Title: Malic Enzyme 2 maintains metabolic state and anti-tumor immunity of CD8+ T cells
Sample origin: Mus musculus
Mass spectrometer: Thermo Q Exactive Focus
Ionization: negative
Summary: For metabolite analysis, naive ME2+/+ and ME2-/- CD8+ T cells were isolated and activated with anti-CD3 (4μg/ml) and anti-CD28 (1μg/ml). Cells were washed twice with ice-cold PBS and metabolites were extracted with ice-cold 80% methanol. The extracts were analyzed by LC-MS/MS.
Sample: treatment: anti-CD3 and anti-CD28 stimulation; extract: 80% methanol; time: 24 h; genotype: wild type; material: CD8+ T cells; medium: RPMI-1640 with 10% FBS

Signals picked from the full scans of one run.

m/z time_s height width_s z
106.041 662 9.9e5 4 -
109.041 662 1.4e5 7 -
179.056 662 1.8e6 25 -
114.936 663 2.3e6 22 -
92.928 663 7.0e5 4 -
94.925 663 4.9e5 4 -
192.959 663 4.7e5 4 -
119.947 663 4.7e5 4 -
75.009 663 4.2e5 20 -
116.973 663 3.9e5 26 -
118.970 663 1.4e5 19 -
199.171 664 1.3e6 301 -
127.002 665 2.2e6 6 -
171.139 665 9.8e5 27 -
127.001 670 2.4e6 5 -
146.966 670 8.5e5 10 -
216.997 670 3.1e5 34 -
217.048 671 1.4e5 16 -
314.946 672 1.3e5 44 -
160.977 672 2.5e5 80 -
146.961 672 1.3e5 12 -
322.968 673 1.9e5 42 -
126.905 674 2.8e5 4 -
421.003 674 1.3e5 20 -
217.010 676 2.2e5 35 -
211.002 678 1.6e5 8 -
127.001 679 2.4e6 10 -
146.966 679 7.7e5 23 -
116.072 679 6.4e5 15 -
332.982 679 1.4e5 37 -
283.029 680 3.0e5 42 -
338.999 680 2.9e5 36 -
200.174 680 2.2e5 273 -
121.030 681 1.1e6 13 -
217.011 681 1.9e5 5 -
217.049 681 1.8e5 12 -
143.021 681 1.7e5 70 -
203.991 682 2.4e5 26 -
232.966 682 1.4e5 39 -
305.024 682 2.5e5 45 -
299.007 683 1.3e6 66 1
463.013 683 1.5e5 37 -
114.936 684 1.9e6 15 -
121.030 684 1.0e6 5 -
130.088 684 6.9e5 26 -
202.027 684 6.6e5 72 -
187.010 684 5.4e5 23 1
256.996 684 3.6e5 64 -
181.072 685 9.5e5 15 -
126.003 685 6.0e5 13 -
381.010 685 3.8e5 38 -
253.218 686 3.9e5 309 -
182.032 686 2.0e5 10 -
158.911 686 1.7e5 31 -
269.088 686 1.5e5 15 -
181.072 688 1.1e6 6 -
223.020 688 4.1e5 124 1
222.135 688 2.1e5 16 -
221.031 688 1.4e5 13 -
146.961 688 1.3e5 6 -
174.993 689 2.0e6 63 1
219.008 689 4.2e5 41 -
267.981 689 1.8e5 15 -
158.911 689 1.5e5 5 -
203.030 689 1.4e5 39 -
179.056 690 2.2e6 21 -
114.936 690 2.0e6 16 -
121.030 690 1.1e6 5 -
171.103 690 6.7e5 72 -
269.249 690 4.5e5 220 -
218.999 690 2.4e5 42 -
180.067 691 2.0e6 30 -
128.035 691 7.7e5 3 -
85.030 691 2.7e5 46 -
84.009 691 2.0e5 23 -
126.905 691 1.7e5 11 -
146.961 691 1.3e5 12 -
281.997 692 8.1e5 26 -
191.104 692 3.2e5 27 -
191.995 692 2.1e5 33 -
364.000 692 2.7e5 22 -
288.014 692 1.5e5 26 -
262.070 692 1.3e5 28 -
220.996 693 6.7e5 67 -
216.998 693 3.9e5 25 -
217.049 693 2.8e5 17 -
255.073 693 1.7e5 10 -
106.041 694 8.1e5 5 -
79.957 694 3.7e5 18 -
213.013 694 1.4e5 8 -
308.099 695 4.3e5 8 1
275.032 695 2.7e5 7 -
210.039 695 2.5e5 9 -
75.009 696 1.3e6 13 1
121.030 696 1.1e6 7 -
241.218 697 1.0e6 322 -
158.911 697 1.6e5 15 -
115.040 698 7.0e5 43 -
94.981 699 1.3e6 31 -
176.984 699 2.4e5 5 -
182.032 699 1.5e5 9 -
146.046 699 1.4e5 6 -
109.041 700 3.1e5 7 -
91.030 700 2.6e5 6 -
181.014 700 2.0e5 6 -
181.072 702 1.9e6 10 -
171.139 702 9.8e5 44 -
192.052 702 2.6e5 5 -
239.986 702 1.3e5 17 -
79.957 703 5.2e5 6 -
418.001 703 2.3e5 7 -
249.022 703 1.9e5 7 -
164.000 703 1.9e5 12 -
206.011 703 1.3e6 25 1
208.985 703 7.5e5 31 -
269.965 703 2.7e5 12 -
369.122 703 2.5e5 16 1
376.969 703 2.4e5 8 -
125.007 703 2.4e5 18 -
311.975 703 2.1e5 12 -
247.094 703 1.4e5 4 -
310.997 703 1.4e5 9 -
271.004 704 1.7e6 9 1
113.025 704 1.1e6 14 -
71.014 704 9.8e5 14 -
304.071 704 3.3e5 10 -
181.966 704 2.5e5 25 -
105.019 705 5.1e5 4 -
165.019 705 1.8e5 5 -
201.113 705 1.4e5 5 -
98.025 705 1.3e5 23 -
94.981 706 1.9e6 7 -
116.929 706 5.6e5 5 -
176.984 706 2.9e5 7 -
126.012 706 1.8e5 10 -
114.936 707 1.7e6 5 1
287.052 707 1.2e6 5 1
111.020 707 7.0e5 5 -
198.075 707 4.2e5 13 1
274.061 707 1.4e5 11 -
127.001 708 1.5e6 6 -
121.030 708 9.6e5 13 -
194.906 708 1.5e5 8 -
134.895 709 1.4e5 10 -
114.936 710 1.5e6 5 -
106.041 711 1.3e6 5 1
161.046 711 7.9e5 12 -
130.088 711 5.6e5 5 1
109.041 711 2.2e5 5 -
249.110 711 1.7e5 4 -
94.981 712 1.8e6 5 -
121.030 712 1.1e6 13 -
76.970 712 5.0e5 25 -
143.035 712 4.6e5 14 -
196.011 712 1.8e5 11 -
296.136 712 1.4e5 17 -
641.092 712 1.4e5 138 -
114.056 713 1.5e6 15 -
127.002 713 1.3e6 4 -
115.040 713 5.3e5 25 -
153.017 713 2.5e5 13 -
119.017 713 1.3e6 10 -
165.020 713 3.2e5 15 -
74.025 713 2.5e5 10 -
119.035 715 1.4e6 16 -
217.049 715 7.1e5 25 -
130.088 715 5.8e5 9 -
192.959 715 2.3e5 4 -
215.036 715 1.5e5 7 -
114.936 716 1.8e6 6 1
143.035 716 5.3e5 5 -
73.030 717 6.5e5 8 -
227.068 717 1.5e5 10 -
101.025 718 1.5e6 18 -
72.993 720 4.2e5 32 -
161.046 721 1.3e6 10 -
306.041 721 1.2e6 5 1
328.023 721 1.9e5 5 -
135.030 722 2.1e6 8 1
117.019 722 7.4e5 6 -
126.905 722 2.4e5 7 -
76.970 723 6.0e5 8 -
453.104 723 3.4e5 5 2
114.936 723 1.8e6 9 -
119.017 723 1.5e6 10 -
143.108 723 4.2e5 207 -
219.046 723 2.5e5 16 -
106.041 724 2.3e6 5 -
132.057 724 3.1e5 5 -
91.030 724 2.8e5 5 -
109.041 724 2.6e5 5 -
171.067 724 1.3e5 10 -
320.989 724 1.3e5 19 -
143.035 725 8.9e5 9 -
161.046 726 1.4e6 5 -
187.098 726 5.3e5 5 1
165.020 726 1.7e5 5 -
180.088 727 6.9e5 8 -
153.017 727 4.7e5 36 -
135.030 728 1.1e6 13 -
142.021 728 6.3e5 37 -
94.981 729 2.0e6 25 -
85.030 729 1.1e6 20 1
120.067 729 1.0e6 5 -
131.035 729 5.0e5 31 1
225.062 729 4.7e5 33 1
239.078 730 1.3e6 33 1
143.035 730 1.0e6 16 -
83.014 730 1.8e5 29 -
306.049 730 1.6e5 15 -
119.035 731 2.3e6 25 -
119.017 731 1.8e6 12 -
180.088 731 1.4e6 5 1
359.120 731 1.1e6 27 -
130.088 731 5.4e5 13 -
229.003 731 1.8e5 26 -
161.046 732 1.7e6 14 1
70.030 732 2.2e5 6 -
308.116 732 1.8e5 11 -
101.025 733 2.3e6 24 1
305.045 733 1.2e6 30 -
87.009 733 5.4e5 41 -
149.046 733 4.5e5 28 -
211.002 733 3.1e5 5 -
242.052 734 1.2e6 50 -
261.060 734 2.4e5 34 -
381.102 734 1.7e5 20 -
145.015 734 1.3e5 15 -
106.041 735 1.7e6 5 -
83.025 735 9.3e5 57 -
181.061 735 2.6e5 25 -
132.057 735 1.8e5 4 -
109.041 735 1.7e5 4 -
360.124 735 1.7e5 27 -
73.030 737 1.2e6 18 -
180.060 737 1.0e6 15 -
130.088 737 5.2e5 5 -
95.014 737 3.6e5 28 -
366.110 737 3.1e5 22 -
321.081 737 2.1e5 31 -
250.055 738 2.5e5 124 -
294.120 739 3.9e5 10 1
126.905 739 2.2e5 5 -
165.019 739 1.9e5 5 -
368.109 739 1.9e5 13 -
181.062 740 1.5e5 4 -
119.017 741 1.7e6 10 -
196.059 741 7.4e5 12 1
272.046 741 2.1e5 10 -
87.045 741 1.3e5 42 -
114.936 742 1.8e6 7 -
85.030 742 9.4e5 10 -
201.038 742 2.4e5 27 -
367.106 743 1.2e6 25 -
176.984 743 3.2e5 14 -
112.986 744 8.6e5 36 -
173.082 744 1.7e5 6 -
106.041 744 1.5e6 4 -
92.928 744 9.4e5 4 -
94.925 744 5.6e5 6 -
119.947 744 4.5e5 4 -
116.973 744 4.4e5 4 -
192.959 744 3.8e5 4 -
91.030 744 1.5e5 6 -
118.970 744 1.5e5 4 -
107.036 744 1.4e5 7 -
130.088 745 5.2e5 18 -
216.099 747 1.3e6 10 1
203.023 747 2.6e5 19 -
179.038 747 2.0e5 43 -
260.063 747 1.7e5 7 -
118.023 747 1.7e5 27 -
171.139 748 8.9e5 29 -
121.030 750 1.1e6 22 -
127.001 750 9.9e5 24 -
165.020 750 7.8e5 13 1
115.004 750 2.7e5 28 -
179.038 750 2.0e5 20 -
114.936 751 1.7e6 14 -
99.007 751 5.1e5 56 -
304.061 752 2.1e5 11 -
117.020 756 1.9e6 8 -
245.044 756 1.3e6 7 1
76.970 758 8.7e5 32 -
176.984 758 6.1e5 17 -
295.152 758 1.5e5 10 -
172.958 759 6.0e5 7 -
162.960 759 3.8e5 40 -
268.925 759 1.8e5 33 -
358.148 759 1.5e5 14 -
286.974 759 1.5e5 38 -
130.088 761 5.1e5 14 -
309.040 761 5.1e5 10 1
294.904 761 2.2e5 32 -
262.908 761 1.6e5 35 -
346.929 761 1.3e5 38 -
376.908 761 1.3e5 24 -
114.936 762 1.4e6 6 -
99.007 762 6.6e5 85 -
204.971 762 5.2e5 44 -
246.982 762 3.2e5 50 -
334.897 762 3.1e5 28 -
117.020 763 2.2e6 17 -
146.966 763 1.5e6 25 -
73.030 763 9.5e5 14 -
270.943 763 2.9e5 37 -
188.940 763 2.4e5 42 -
95.980 763 2.2e5 113 -
400.869 763 2.0e5 30 -
119.947 763 1.9e5 50 -
312.915 763 1.3e5 28 -
228.932 765 5.7e5 38 -
202.027 765 2.3e5 21 -
181.010 765 2.2e5 64 -
310.935 765 1.8e5 32 -
304.919 765 1.6e5 31 -
106.041 766 8.8e5 7 -
121.030 766 8.1e5 9 -
88.041 766 3.2e5 39 -
143.992 766 1.9e5 36 -
96.978 766 1.4e5 26 -
280.957 768 1.7e5 35 -
328.880 769 1.9e5 33 -
240.965 769 1.7e5 52 -
134.895 769 1.6e5 55 -
159.010 769 1.5e5 52 -
114.936 771 1.5e6 8 -
222.915 771 2.3e5 34 -
146.046 772 9.6e5 6 -
172.958 775 7.1e5 18 -
115.040 775 4.5e5 14 -
116.929 775 3.0e5 74 -
154.948 775 2.9e5 89 -
126.905 775 2.0e5 6 -
134.973 775 1.9e5 59 -
121.030 776 8.0e5 10 -
196.995 776 4.6e5 35 -
236.953 776 1.4e5 48 -
119.017 778 2.0e6 65 -
114.936 778 1.6e6 10 -
106.041 778 9.0e5 6 -
179.038 778 1.8e5 17 -
109.041 778 1.4e5 13 -
145.014 779 8.8e5 13 -
101.025 779 8.3e5 15 1
74.025 779 3.1e5 21 -
203.023 779 2.8e5 21 -
166.996 779 1.8e5 11 -
174.993 780 1.7e6 56 -
114.936 783 1.7e6 7 -
168.028 783 1.1e6 10 -
130.051 783 1.1e6 20 -
145.062 783 5.5e5 24 -
194.906 783 2.9e5 55 -
120.017 783 1.4e5 136 -
127.001 785 7.9e5 22 -
128.036 785 6.2e5 6 -
146.966 786 1.2e6 17 -
202.988 787 9.0e5 34 -
115.004 787 7.1e5 4 -
250.031 787 5.2e5 45 1
196.995 787 4.4e5 51 -
273.993 789 2.7e5 41 -
359.046 789 2.3e5 38 -
208.021 789 1.8e5 48 -
337.064 789 1.8e5 33 -
313.985 789 1.7e5 39 -
379.957 789 1.4e5 14 -
174.993 790 2.0e6 7 -
115.004 790 1.2e6 7 -
71.014 790 6.5e5 10 -
179.038 790 1.9e5 7 -
253.006 790 1.5e5 22 -
121.030 792 9.4e5 27 -
167.997 792 3.4e5 11 -
202.027 792 2.6e5 28 -
146.966 793 9.4e5 46 -
114.936 796 1.9e6 10 1
176.984 796 4.7e5 21 -
203.023 796 3.8e5 14 -
302.046 796 2.1e5 11 -
161.046 796 1.5e5 15 -
173.003 796 1.3e5 13 -
328.059 797 2.2e6 38 -
145.062 797 8.2e5 11 -
172.958 797 5.9e5 25 -
350.041 797 5.5e5 38 1
372.023 797 2.0e5 27 -
130.051 800 2.3e6 17 -
114.936 800 2.0e6 28 -
108.013 801 6.9e5 8 -
118.051 801 4.8e5 9 -
99.009 801 4.8e5 10 -
329.063 801 2.7e5 38 -
217.009 801 1.8e5 23 -
133.034 802 1.4e5 14 -
115.040 803 5.4e5 25 -
74.025 803 5.3e5 20 -
121.030 809 9.7e5 5 -
170.044 809 3.4e5 11 -
